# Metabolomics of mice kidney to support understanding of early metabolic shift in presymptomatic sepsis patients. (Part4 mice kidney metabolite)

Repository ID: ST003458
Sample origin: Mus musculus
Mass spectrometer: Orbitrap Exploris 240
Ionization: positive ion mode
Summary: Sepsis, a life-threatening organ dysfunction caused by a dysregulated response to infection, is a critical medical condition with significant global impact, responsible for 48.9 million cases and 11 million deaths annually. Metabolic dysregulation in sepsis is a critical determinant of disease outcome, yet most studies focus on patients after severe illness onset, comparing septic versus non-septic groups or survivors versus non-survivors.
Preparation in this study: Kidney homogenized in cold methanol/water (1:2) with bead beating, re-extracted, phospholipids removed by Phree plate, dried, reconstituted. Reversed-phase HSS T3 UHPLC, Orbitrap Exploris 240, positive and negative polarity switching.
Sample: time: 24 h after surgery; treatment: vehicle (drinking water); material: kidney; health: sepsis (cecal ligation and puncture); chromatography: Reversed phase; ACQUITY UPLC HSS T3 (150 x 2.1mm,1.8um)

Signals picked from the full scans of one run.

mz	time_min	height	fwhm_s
357.215	6.75	8.1e5	3
646.335	6.75	7.0e5	3
654.836	6.75	6.8e5	4
807.668	6.75	6.3e5	3
594.002	6.75	5.7e5	3
646.937	6.75	5.0e5	3
285.124	6.75	4.9e5	3
206.154	6.75	4.3e5	3
697.721	6.75	3.3e5	3
781.922	6.75	3.3e5	4
621.322	6.75	3.2e5	3
180.102	6.76	1.8e6	3
273.121	6.76	1.4e6	3
380.218	6.76	1.1e6	3
436.254	6.76	1.1e6	3
642.352	6.76	1.1e6	3
600.315	6.76	1.0e6	3
683.338	6.76	9.2e5	3
588.995	6.76	6.4e5	3
873.143	6.76	6.3e5	3
402.200	6.76	6.2e5	3
190.086	6.76	4.8e5	11
405.215	6.76	4.6e5	5
781.674	6.76	4.6e5	3
340.260	6.76	4.1e5	3
301.152	6.77	2.8e6	3
357.152	6.77	1.8e6	3
578.852	6.77	9.2e5	3
597.837	6.77	7.4e5	3
707.714	6.77	6.9e5	3
657.675	6.77	6.5e5	3
617.807	6.77	6.1e5	3
799.760	6.77	5.8e5	3
800.429	6.77	5.8e5	3
580.826	6.77	4.6e5	3
166.086	6.77	3.6e5	5
310.150	6.77	3.2e5	3
813.201	6.78	1.7e6	3
564.360	6.78	1.6e6	3
516.267	6.78	1.1e6	3
538.249	6.78	9.9e5	3
303.132	6.78	9.6e5	3
604.846	6.78	8.6e5	3
417.234	6.78	7.7e5	6
472.783	6.78	7.4e5	3
650.361	6.78	7.0e5	3
488.254	6.78	6.9e5	3
721.032	6.78	6.7e5	3
626.285	6.78	6.5e5	3
796.432	6.78	5.3e5	3
384.190	6.78	4.7e5	3
421.245	6.78	4.3e5	5
796.767	6.78	3.6e5	3
530.330	6.80	2.0e6	3
812.950	6.80	1.9e6	3
558.658	6.80	1.8e6	3
572.815	6.80	1.3e6	3
650.562	6.80	1.2e6	3
650.762	6.80	1.1e6	3
694.914	6.80	1.1e6	3
491.287	6.80	1.1e6	3
812.700	6.80	9.8e5	3
763.114	6.80	9.2e5	3
695.165	6.80	9.2e5	3
437.240	6.80	8.8e5	3
650.963	6.80	7.4e5	3
694.664	6.80	6.6e5	3
651.163	6.80	4.7e5	3
746.394	6.80	4.7e5	4
684.432	6.80	3.6e5	5
798.946	6.80	3.4e5	3
837.487	6.80	3.3e5	3
589.824	6.80	3.1e5	4
544.791	6.81	2.8e6	3
423.258	6.81	1.9e6	4
542.786	6.81	1.8e6	3
394.234	6.81	1.0e6	3
316.187	6.81	8.7e5	3
193.143	6.81	4.2e5	9
416.215	6.81	4.1e5	3
714.731	6.81	3.5e5	4
472.765	6.82	1.8e6	3
213.160	6.82	1.7e6	3
594.316	6.82	1.3e6	4
485.255	6.82	1.3e6	3
340.163	6.82	1.1e6	3
387.297	6.82	9.0e5	3
834.708	6.82	8.8e5	4
672.358	6.82	8.8e5	4
750.876	6.82	7.4e5	3
834.456	6.82	6.8e5	3
278.142	6.82	6.7e5	3
199.144	6.82	6.2e5	3
534.289	6.82	5.9e5	3
299.140	6.82	5.2e5	3
668.168	6.82	5.2e5	3
795.917	6.82	4.3e5	3
667.768	6.82	4.1e5	3
493.302	6.83	1.2e6	3
839.476	6.83	1.0e6	3
